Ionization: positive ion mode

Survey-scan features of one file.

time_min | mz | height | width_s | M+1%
10.66 | 730.306 | 1.6e1 | 3 | -
10.66 | 110.521 | 9.1e0 | 6 | -
10.66 | 158.004 | 7.1e0 | 4 | -
10.67 | 110.021 | 2.7e1 | 5 | -
10.67 | 241.894 | 2.2e1 | 4 | -
10.67 | 142.977 | 1.1e1 | 4 | -
10.69 | 115.970 | 2.1e1 | 6 | -
10.69 | 114.980 | 5.1e0 | 7 | -
10.70 | 139.990 | 3.0e1 | 5 | -
10.70 | 130.975 | 2.6e1 | 7 | -
10.70 | 102.092 | 1.6e1 | 5 | -
10.70 | 101.016 | 5.1e0 | 6 | -
10.70 | 102.129 | 4.5e0 | 4 | -
10.71 | 186.971 | 3.6e1 | 4 | -
10.71 | 159.976 | 8.6e0 | 5 | -
10.71 | 184.989 | 1.9e1 | 4 | -
10.71 | 169.973 | 7.1e0 | 5 | -
10.72 | 182.988 | 3.0e1 | 4 | -
10.72 | 101.511 | 6.1e0 | 5 | -
10.73 | 353.279 | 3.4e1 | 5 | -
10.73 | 335.257 | 9.5e0 | 5 | -
10.74 | 130.013 | 6.1e0 | 3 | -
10.75 | 113.024 | 1.1e1 | 6 | -
10.75 | 367.158 | 8.1e0 | 6 | -
10.75 | 107.074 | 4.1e0 | 5 | -
10.76 | 128.957 | 3.7e1 | 22 | -
10.76 | 699.373 | 1.8e1 | 7 | -
10.76 | 147.972 | 6.2e0 | 7 | -
10.76 | 730.293 | 1.6e1 | 7 | -
10.76 | 144.995 | 6.2e0 | 8 | -
10.79 | 111.526 | 1.8e1 | 5 | -
10.79 | 258.898 | 7.1e0 | 5 | -
10.80 | 117.963 | 9.1e0 | 5 | -
10.81 | 149.037 | 6.1e0 | 4 | -
10.81 | 101.013 | 6.1e0 | 5 | -
10.82 | 102.037 | 4.1e0 | 3 | -
10.82 | 115.971 | 2.6e1 | 10 | -
10.82 | 107.070 | 4.1e0 | 5 | -
10.83 | 117.971 | 7.3e0 | 4 | -
10.86 | 113.020 | 1.6e1 | 8 | -
10.87 | 143.960 | 1.6e1 | 3 | -
10.87 | 101.073 | 9.9e0 | 6 | -
10.87 | 184.993 | 2.4e1 | 14 | -
10.87 | 110.964 | 4.1e0 | 3 | -
10.88 | 112.521 | 1.5e1 | 9 | -
10.88 | 492.274 | 1.1e1 | 4 | -
10.89 | 114.971 | 7.1e0 | 6 | -
10.89 | 101.969 | 5.1e0 | 7 | -
10.91 | 201.019 | 2.6e1 | 12 | -
10.92 | 145.933 | 7.3e0 | 5 | -
10.93 | 144.994 | 6.1e0 | 4 | -
10.94 | 110.525 | 6.1e0 | 8 | -
10.95 | 101.076 | 1.1e1 | 3 | -
10.96 | 125.974 | 8.1e0 | 3 | -
10.96 | 117.957 | 6.3e0 | 2 | -
10.97 | 102.034 | 6.1e0 | 3 | -
10.97 | 313.917 | 5.1e0 | 5 | -
10.98 | 154.999 | 2.8e1 | 5 | -
10.98 | 102.094 | 1.7e1 | 7 | -
10.98 | 153.022 | 5.1e0 | 4 | -
10.99 | 278.229 | 1.4e1 | 5 | -
10.99 | 159.980 | 8.6e0 | 6 | -
10.99 | 140.961 | 7.5e0 | 3 | -
11.01 | 130.971 | 2.3e1 | 18 | -
11.01 | 102.097 | 1.3e1 | 7 | -
11.01 | 243.895 | 9.1e0 | 4 | -
11.01 | 101.516 | 6.1e0 | 2 | -
11.01 | 114.016 | 4.1e0 | 9 | -
11.02 | 112.519 | 1.4e1 | 7 | -
11.03 | 185.993 | 1.0e1 | 4 | -
11.03 | 102.133 | 9.1e0 | 3 | -
11.03 | 101.072 | 9.1e0 | 5 | -
11.04 | 110.525 | 8.1e0 | 3 | -
11.05 | 527.247 | 7.1e0 | 4 | -
11.06 | 128.955 | 3.0e1 | 5 | -
11.07 | 158.008 | 1.4e1 | 6 | -
11.07 | 100.015 | 1.3e1 | 5 | -
11.07 | 107.074 | 7.1e0 | 6 | -
11.08 | 182.987 | 4.0e1 | 3 | -
11.09 | 102.134 | 8.1e0 | 2 | -
11.09 | 101.078 | 7.8e0 | 3 | -
11.10 | 184.989 | 2.6e1 | 4 | -
11.11 | 143.966 | 2.4e1 | 10 | -
11.11 | 112.522 | 1.6e1 | 7 | -
11.11 | 145.957 | 1.6e1 | 4 | -
11.12 | 110.023 | 4.3e1 | 69 | -
11.12 | 154.998 | 2.2e1 | 6 | -
11.12 | 169.981 | 1.0e1 | 6 | -
11.12 | 114.976 | 5.1e0 | 3 | -
11.13 | 130.971 | 2.4e1 | 3 | -
11.13 | 258.901 | 1.0e1 | 3 | -
11.14 | 156.986 | 1.2e1 | 4 | -
11.14 | 158.013 | 1.1e1 | 4 | -
11.15 | 633.232 | 5.1e0 | 4 | -
11.15 | 242.893 | 5.1e0 | 4 | -
11.15 | 165.992 | 8.1e0 | 5 | -
11.17 | 141.002 | 1.4e1 | 4 | -
11.18 | 632.202 | 5.1e0 | 3 | -
11.19 | 223.998 | 1.0e1 | 4 | -
11.20 | 114.018 | 6.1e0 | 2 | -
11.20 | 143.967 | 2.5e1 | 4 | -
11.20 | 125.972 | 5.1e0 | 4 | -
11.21 | 145.956 | 8.1e0 | 5 | -
11.22 | 111.524 | 3.2e1 | 14 | -
11.22 | 110.524 | 7.1e0 | 3 | -
11.24 | 353.282 | 2.6e1 | 7 | -
11.25 | 155.004 | 2.7e1 | 6 | -
11.26 | 158.969 | 4.3e1 | 11 | -
11.26 | 185.987 | 9.1e0 | 4 | -
11.26 | 159.971 | 9.1e0 | 4 | -
11.26 | 149.959 | 5.1e0 | 3 | -
11.26 | 354.279 | 5.1e0 | 6 | -
11.26 | 482.347 | 4.1e0 | 5 | -
11.27 | 333.252 | 4.1e1 | 11 | 30
11.28 | 487.262 | 3.5e1 | 6 | -
11.28 | 145.967 | 1.1e1 | 4 | -
11.29 | 186.971 | 2.2e1 | 4 | -
11.30 | 241.893 | 1.8e1 | 9 | -
11.30 | 141.004 | 1.5e1 | 6 | -
11.30 | 497.321 | 1.0e1 | 4 | -
11.31 | 115.970 | 2.1e1 | 13 | -
11.31 | 469.254 | 1.4e1 | 5 | -
11.31 | 482.347 | 4.1e0 | 5 | -
11.32 | 101.013 | 6.1e0 | 4 | -
11.33 | 300.984 | 5.1e0 | 7 | -
11.34 | 143.002 | 7.8e0 | 5 | -
11.35 | 101.072 | 1.4e1 | 7 | -
11.36 | 479.302 | 3.7e1 | 7 | -
11.37 | 145.962 | 1.2e1 | 7 | -
11.37 | 101.511 | 9.1e0 | 2 | -
11.37 | 102.130 | 4.1e0 | 8 | -
11.37 | 143.962 | 2.7e1 | 5 | -
11.37 | 201.014 | 2.2e1 | 2 | -
11.37 | 113.020 | 1.5e1 | 22 | -
11.37 | 121.121 | 5.1e0 | 5 | -
11.38 | 117.963 | 1.0e1 | 14 | -
11.38 | 102.140 | 5.1e0 | 5 | -
11.39 | 183.996 | 6.1e0 | 6 | -
11.39 | 188.982 | 5.1e0 | 4 | -
11.40 | 142.991 | 4.9e0 | 3 | -
11.40 | 100.962 | 4.1e0 | 5 | -
11.41 | 111.989 | 1.0e1 | 4 | -
11.42 | 241.897 | 1.8e1 | 4 | -
11.42 | 112.969 | 1.2e1 | 5 | -
11.42 | 102.036 | 6.1e0 | 3 | -
11.42 | 149.035 | 4.1e0 | 4 | -
11.43 | 111.524 | 2.4e1 | 11 | -
11.43 | 156.992 | 1.4e1 | 7 | -
11.44 | 335.273 | 4.2e1 | 8 | -
11.45 | 182.985 | 3.4e1 | 4 | -
11.45 | 155.007 | 2.6e1 | 4 | -
11.45 | 109.026 | 6.1e0 | 5 | -
11.46 | 184.996 | 2.7e1 | 6 | -
11.46 | 100.014 | 8.1e0 | 7 | -
11.46 | 114.983 | 5.1e0 | 4 | -
11.47 | 353.279 | 4.0e1 | 7 | -
11.47 | 110.520 | 7.1e0 | 3 | -
11.48 | 112.957 | 7.1e0 | 3 | -
11.48 | 580.280 | 6.2e0 | 6 | -
11.48 | 337.283 | 2.0e1 | 6 | -
11.48 | 185.989 | 1.1e1 | 11 | -
11.48 | 488.236 | 7.1e0 | 3 | -
11.48 | 196.000 | 6.1e0 | 4 | -
11.48 | 563.192 | 5.6e0 | 4 | -
11.49 | 213.893 | 8.1e0 | 5 | -
11.49 | 114.076 | 6.8e0 | 2 | -
11.50 | 139.996 | 3.0e1 | 5 | -
11.51 | 201.015 | 1.9e1 | 4 | -
11.51 | 141.000 | 1.7e1 | 6 | -
11.53 | 130.971 | 1.9e1 | 7 | -
11.53 | 101.512 | 9.1e0 | 4 | -
11.53 | 140.962 | 6.5e0 | 5 | -
11.53 | 242.908 | 5.1e0 | 4 | -
11.53 | 148.976 | 4.1e0 | 4 | -
11.53 | 109.522 | 4.1e0 | 6 | -
11.53 | 522.339 | 2.2e1 | 4 | -
11.53 | 241.887 | 1.4e1 | 5 | -
11.54 | 154.999 | 2.7e1 | 5 | -
11.54 | 102.101 | 1.1e1 | 10 | -
11.54 | 151.988 | 4.5e0 | 7 | -
11.55 | 335.269 | 3.0e1 | 4 | -
11.55 | 102.511 | 6.1e0 | 3 | -
11.56 | 171.151 | 4.9e0 | 5 | -
11.57 | 527.261 | 6.1e0 | 3 | -
11.58 | 487.268 | 2.6e1 | 6 | -
11.58 | 159.973 | 8.1e0 | 4 | -
11.59 | 184.990 | 3.4e1 | 10 | -
11.59 | 479.316 | 1.7e1 | 4 | -
11.59 | 100.014 | 1.1e1 | 7 | -
11.59 | 114.975 | 7.1e0 | 4 | -
11.60 | 469.245 | 1.1e1 | 5 | -
11.61 | 333.261 | 2.2e1 | 4 | -
11.61 | 487.255 | 2.1e1 | 4 | -
11.61 | 100.964 | 4.1e0 | 4 | -
11.62 | 117.965 | 1.0e1 | 5 | -
11.62 | 101.070 | 8.8e0 | 9 | -
11.62 | 139.023 | 6.1e0 | 4 | -
11.62 | 480.288 | 4.1e0 | 4 | -
11.63 | 115.971 | 2.6e1 | 7 | -
11.63 | 163.996 | 7.1e0 | 5 | -
